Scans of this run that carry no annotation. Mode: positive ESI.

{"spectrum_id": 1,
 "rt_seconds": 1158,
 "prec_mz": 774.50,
 "productMz": [184.0735, 185.0767, 399.1790, 737.4480, 752.4741, 753.4995, 755.5117, 756.5536, 757.5562, 758.5671, 759.5718, 760.5707, 761.4170, 761.5867, 764.4848, 767.5565, 768.5589, 770.5322],
 "ab": [46, 3, 3, 3, 4, 4, 5, 8, 4, 100, 45, 19, 3, 4, 3, 4, 3, 4]}

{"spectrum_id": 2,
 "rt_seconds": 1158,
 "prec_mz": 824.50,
 "productMz": [184.0751, 758.5680, 761.4756, 802.4957, 802.5554, 804.5416, 806.5662, 807.5613, 808.5795, 809.5819, 810.5521, 811.5596, 812.5715, 816.5677, 820.5323, 821.5333, 822.5210, 824.5052],
 "ab": [30, 9, 10, 8, 9, 17, 100, 47, 39, 25, 28, 16, 9, 9, 41, 20, 16, 15]}

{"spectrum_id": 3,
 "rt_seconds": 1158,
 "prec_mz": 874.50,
 "productMz": [627.5388, 837.5665, 853.4547, 853.5394, 854.5791, 855.5824, 856.5746, 857.5197, 859.5430, 864.6552, 865.5132, 866.4865, 867.5419, 868.5683, 869.5720, 870.4359, 870.5657, 871.5542],
 "ab": [11, 13, 9, 10, 100, 37, 15, 10, 13, 13, 14, 11, 9, 10, 34, 10, 19, 11]}

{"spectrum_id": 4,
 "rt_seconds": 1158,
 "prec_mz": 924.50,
 "productMz": [694.3717, 796.5379, 900.6185, 905.5734, 906.0872, 906.2667, 907.5019, 907.5585, 909.5251, 911.3718, 913.5950, 914.4348, 915.0148, 919.1760, 919.5457, 920.5286, 921.5348, 922.0164],
 "ab": [16, 11, 19, 9, 9, 14, 9, 12, 10, 9, 9, 13, 12, 9, 100, 25, 20, 10]}

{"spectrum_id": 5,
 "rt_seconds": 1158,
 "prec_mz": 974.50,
 "productMz": [479.2651, 562.3296, 708.3513, 834.1359, 952.5656, 954.8921, 957.5281, 960.1694, 961.5156, 962.1424, 962.5916, 963.5607, 964.5792, 965.5300, 966.6285, 970.6936, 970.9416, 972.5596],
 "ab": [17, 31, 18, 16, 17, 20, 19, 19, 21, 27, 17, 100, 31, 25, 23, 16, 21, 18]}

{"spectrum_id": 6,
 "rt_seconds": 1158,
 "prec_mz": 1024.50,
 "productMz": [622.2954, 796.5413, 1002.5809, 1003.5774, 1004.5844, 1005.5790, 1006.1003, 1006.6150, 1007.6469, 1008.6462, 1010.6945, 1011.9160, 1014.6555, 1020.5358, 1021.0419, 1021.7872, 1022.7309, 1022.8754],
 "ab": [50, 73, 82, 97, 71, 50, 50, 100, 72, 54, 72, 64, 65, 68, 98, 54, 57, 57]}

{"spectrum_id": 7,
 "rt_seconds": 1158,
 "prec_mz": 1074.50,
 "productMz": [284.3336, 562.3252, 796.5563, 946.1739, 1051.3666, 1052.3754, 1052.6090, 1053.9639, 1054.9397, 1055.5312, 1055.9636, 1062.6339, 1064.0786, 1064.4993, 1064.8964, 1065.4008, 1071.5289, 1072.5786],
 "ab": [33, 39, 34, 36, 37, 45, 40, 100, 66, 40, 45, 34, 38, 41, 30, 47, 45, 42]}

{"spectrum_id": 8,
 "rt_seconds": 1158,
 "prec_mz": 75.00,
 "productMz": [53.0025, 53.0399, 54.0111, 55.0166, 56.0524, 58.0656, 59.0502, 60.0455, 61.0291, 61.0420, 65.0393, 68.0498, 69.0457, 70.0672, 71.0505, 72.0820],
 "ab": [12, 5, 4, 3, 3, 3, 100, 3, 3, 8, 6, 4, 11, 5, 2, 3]}

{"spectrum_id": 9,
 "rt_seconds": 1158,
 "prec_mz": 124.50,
 "productMz": [55.0168, 58.0653, 59.0490, 59.0705, 60.0480, 61.0332, 65.0379, 66.0421, 72.0806, 73.0618, 79.0527, 80.0250, 93.0324, 108.0777, 118.0844, 121.0277, 122.0282, 122.0940],
 "ab": [5, 11, 9, 4, 3, 3, 100, 9, 3, 5, 3, 12, 29, 3, 20, 96, 10, 5]}

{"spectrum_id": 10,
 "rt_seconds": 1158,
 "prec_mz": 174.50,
 "productMz": [65.0381, 66.0418, 80.0256, 93.0321, 107.0494, 120.0783, 121.0269, 122.0305, 135.0426, 135.0969, 146.0865, 149.0213, 150.0258, 151.0273, 158.1534, 162.1081, 163.0378, 170.0938],
 "ab": [16, 4, 3, 8, 3, 5, 24, 6, 6, 3, 3, 100, 28, 5, 18, 5, 3, 4]}

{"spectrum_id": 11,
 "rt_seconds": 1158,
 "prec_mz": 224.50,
 "productMz": [57.0700, 65.0391, 93.0347, 121.0296, 149.0240, 150.0268, 205.1562, 217.1115, 220.1819],
 "ab": [3, 4, 2, 13, 100, 18, 7, 2, 3]}

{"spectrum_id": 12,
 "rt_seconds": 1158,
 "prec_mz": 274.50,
 "productMz": [57.0708, 60.0816, 121.0296, 149.0238, 150.0268, 151.0298, 205.0864, 206.0914],
 "ab": [6, 4, 10, 100, 42, 4, 11, 4]}

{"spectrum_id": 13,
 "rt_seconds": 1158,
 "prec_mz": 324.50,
 "productMz": [59.0598, 91.0547, 112.8970, 147.0839, 149.0250, 205.0894, 279.1649, 279.2319, 297.2427, 301.1439, 302.1457, 304.3014, 305.3057, 317.1174, 318.1230, 319.1177, 319.2270, 320.1211],
 "ab": [4, 4, 4, 7, 12, 4, 4, 10, 6, 63, 19, 7, 4, 100, 35, 17, 4, 4]}

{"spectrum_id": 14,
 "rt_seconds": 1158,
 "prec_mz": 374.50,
 "productMz": [129.0166, 149.0215, 163.0729, 185.0797, 221.1537, 259.1529, 305.2411, 331.2618, 347.2578, 349.2671, 355.0696, 355.2788, 356.2841, 356.3874, 359.2609, 361.2217, 363.2563, 365.2664],
 "ab": [73, 50, 23, 100, 23, 72, 19, 41, 19, 34, 21, 38, 19, 28, 20, 37, 18, 19]}

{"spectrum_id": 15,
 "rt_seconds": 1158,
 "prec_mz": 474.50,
 "productMz": [181.0497, 253.0716, 309.1360, 341.0213, 383.2094, 403.3327, 405.3355, 411.3257, 427.3227, 429.3398, 445.1183, 445.3317, 447.3444, 455.3483, 457.2787, 461.3265, 463.3425, 465.3604],
 "ab": [33, 51, 50, 54, 62, 32, 44, 35, 38, 34, 37, 52, 69, 39, 48, 41, 100, 47]}

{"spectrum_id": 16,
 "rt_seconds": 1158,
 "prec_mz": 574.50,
 "productMz": [149.0240, 205.0857, 227.2011, 279.1617, 301.1438, 302.1486, 317.1176, 318.1217, 319.1174, 403.1457, 535.3862, 559.4697, 561.3116, 562.3254, 563.3351, 565.3643, 570.4219, 571.3420],
 "ab": [5, 6, 4, 15, 73, 14, 100, 26, 12, 4, 4, 7, 4, 11, 4, 5, 4, 7]}

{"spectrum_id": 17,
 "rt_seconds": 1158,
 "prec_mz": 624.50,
 "productMz": [184.0721, 355.0707, 356.0693, 357.0642, 602.4103, 603.4113, 607.3605, 609.3934, 610.1811, 611.1779, 611.3406, 612.1783, 613.1956, 614.1993, 615.4282, 617.4045, 619.3969, 621.4105],
 "ab": [74, 56, 23, 23, 25, 23, 24, 24, 100, 44, 27, 28, 53, 24, 30, 36, 29, 32]}

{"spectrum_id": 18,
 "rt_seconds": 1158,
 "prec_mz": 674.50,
 "productMz": [165.0914, 184.0728, 383.2032, 399.1786, 443.3511, 461.3610, 462.3644, 653.4361, 654.4204, 655.4204, 656.4009, 657.3680, 659.3770, 660.4072, 661.4005, 663.4187, 664.4440, 669.3956],
 "ab": [54, 100, 19, 15, 52, 75, 27, 22, 79, 49, 18, 17, 29, 17, 18, 18, 20, 14]}

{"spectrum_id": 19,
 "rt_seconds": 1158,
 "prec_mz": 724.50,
 "productMz": [184.0733, 654.4389, 701.5632, 702.4590, 703.5684, 704.5724, 705.5750, 709.4836, 710.4708, 713.4982, 714.5002, 715.4954, 716.5184, 717.5552, 718.5637, 719.4254, 722.4590, 722.5098],
 "ab": [100, 14, 19, 18, 95, 60, 16, 15, 20, 28, 26, 15, 17, 18, 26, 14, 14, 22]}

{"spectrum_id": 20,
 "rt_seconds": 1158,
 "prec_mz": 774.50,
 "productMz": [184.0733, 185.0766, 737.4476, 752.4560, 755.5283, 756.5524, 757.5571, 758.2191, 758.5683, 759.5703, 760.2314, 760.5771, 761.4086, 761.5852, 765.6315, 766.5446, 767.5441, 772.5182],
 "ab": [48, 3, 4, 3, 3, 5, 4, 6, 100, 47, 3, 17, 4, 5, 4, 5, 7, 2]}

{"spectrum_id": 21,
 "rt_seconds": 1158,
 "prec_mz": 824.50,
 "productMz": [184.0721, 761.4360, 801.5596, 804.5416, 806.5656, 807.5607, 808.4744, 808.5757, 809.5948, 810.5616, 811.5616, 814.5262, 817.4132, 817.6286, 818.5046, 820.5234, 821.5267, 822.5185],
 "ab": [51, 11, 17, 14, 100, 92, 13, 57, 28, 50, 23, 11, 11, 11, 19, 66, 24, 23]}

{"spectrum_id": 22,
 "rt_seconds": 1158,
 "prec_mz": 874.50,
 "productMz": [284.3297, 551.4960, 577.5255, 579.5333, 604.5334, 605.5661, 852.8027, 853.6426, 854.5727, 855.5753, 856.5755, 862.5389, 864.7928, 869.5706, 870.5649, 871.5539, 872.4631, 872.5576],
 "ab": [13, 14, 14, 22, 22, 13, 25, 13, 100, 56, 36, 21, 19, 26, 21, 20, 16, 17]}

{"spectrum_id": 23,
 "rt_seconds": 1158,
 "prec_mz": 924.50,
 "productMz": [284.3283, 479.2552, 495.2209, 627.5520, 664.4185, 903.6965, 904.5154, 907.2424, 908.6350, 912.5270, 916.5800, 919.5388, 920.5416, 920.6918, 921.5395, 922.0018, 922.4911, 922.9211],
 "ab": [17, 20, 13, 16, 15, 13, 16, 13, 16, 13, 13, 100, 55, 20, 58, 30, 19, 20]}

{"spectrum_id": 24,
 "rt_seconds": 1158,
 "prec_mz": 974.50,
 "productMz": [495.2347, 503.2506, 618.4442, 951.4427, 956.5767, 957.4155, 957.5311, 957.7040, 959.0783, 960.3148, 962.1682, 963.0958, 963.4870, 963.5585, 964.5681, 965.5437, 966.6007, 969.5945],
 "ab": [41, 32, 37, 35, 48, 31, 31, 40, 46, 35, 40, 31, 45, 93, 100, 56, 75, 49]}

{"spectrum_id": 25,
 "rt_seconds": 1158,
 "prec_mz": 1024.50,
 "productMz": [284.3344, 519.3378, 1001.6034, 1002.1385, 1003.5635, 1006.7665, 1007.5749, 1008.0933, 1008.6111, 1012.0227, 1014.1646, 1015.5555, 1017.5637, 1018.4958, 1018.7020, 1020.5010, 1020.7142, 1021.5040],
 "ab": [30, 40, 100, 62, 41, 31, 97, 50, 72, 37, 31, 38, 38, 38, 66, 50, 44, 31]}

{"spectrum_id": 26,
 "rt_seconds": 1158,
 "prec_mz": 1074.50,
 "productMz": [284.3310, 657.2377, 1051.3779, 1052.3994, 1052.6888, 1053.8898, 1053.9519, 1054.7876, 1054.9551, 1056.5513, 1056.8694, 1061.5543, 1062.6083, 1063.4739, 1064.0588, 1066.5581, 1072.5907, 1072.7601],
 "ab": [75, 50, 95, 48, 72, 48, 100, 48, 83, 56, 48, 64, 80, 72, 48, 72, 89, 56]}

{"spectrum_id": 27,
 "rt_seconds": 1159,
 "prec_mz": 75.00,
 "productMz": [50.0155, 51.0264, 53.0015, 53.0373, 54.0049, 55.0519, 56.0490, 59.0485, 60.0486, 60.0805, 61.0277, 63.0160, 65.0392, 67.0539, 68.0486, 69.0428, 72.0420, 73.0616],
 "ab": [6, 3, 15, 4, 4, 4, 4, 100, 13, 3, 13, 3, 4, 6, 5, 10, 3, 4]}

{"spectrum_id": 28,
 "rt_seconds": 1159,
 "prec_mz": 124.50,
 "productMz": [58.0646, 59.0485, 59.0722, 65.0379, 66.0423, 72.0806, 73.0644, 77.0372, 79.0522, 80.0248, 93.0327, 94.0352, 114.0872, 117.0551, 118.0842, 121.0275, 122.0299, 122.0939],
 "ab": [13, 11, 4, 97, 7, 3, 3, 3, 5, 14, 27, 3, 3, 3, 18, 100, 11, 3]}

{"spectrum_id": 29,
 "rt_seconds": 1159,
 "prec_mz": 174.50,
 "productMz": [65.0388, 66.0427, 79.0539, 80.0259, 91.0565, 93.0340, 102.0933, 105.0712, 121.0296, 122.0324, 135.0426, 149.0239, 150.0261, 151.0290, 158.0974, 158.1551, 162.1168, 163.0376],
 "ab": [21, 5, 3, 4, 3, 8, 3, 3, 27, 7, 4, 100, 29, 4, 3, 14, 3, 3]}

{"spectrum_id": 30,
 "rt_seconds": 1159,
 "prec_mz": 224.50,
 "productMz": [57.0704, 65.0394, 80.0261, 93.0339, 121.0296, 149.0243, 150.0284, 151.0323, 159.0658, 205.1611, 219.1758, 220.1837],
 "ab": [2, 5, 2, 3, 16, 100, 14, 2, 2, 5, 2, 3]}

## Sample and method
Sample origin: Homo sapiens
Acquired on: TripleTOF 5600+
Method: SWATH positive mode
Clinical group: NASH with hepatocellular carcinoma
Material: serum
Title: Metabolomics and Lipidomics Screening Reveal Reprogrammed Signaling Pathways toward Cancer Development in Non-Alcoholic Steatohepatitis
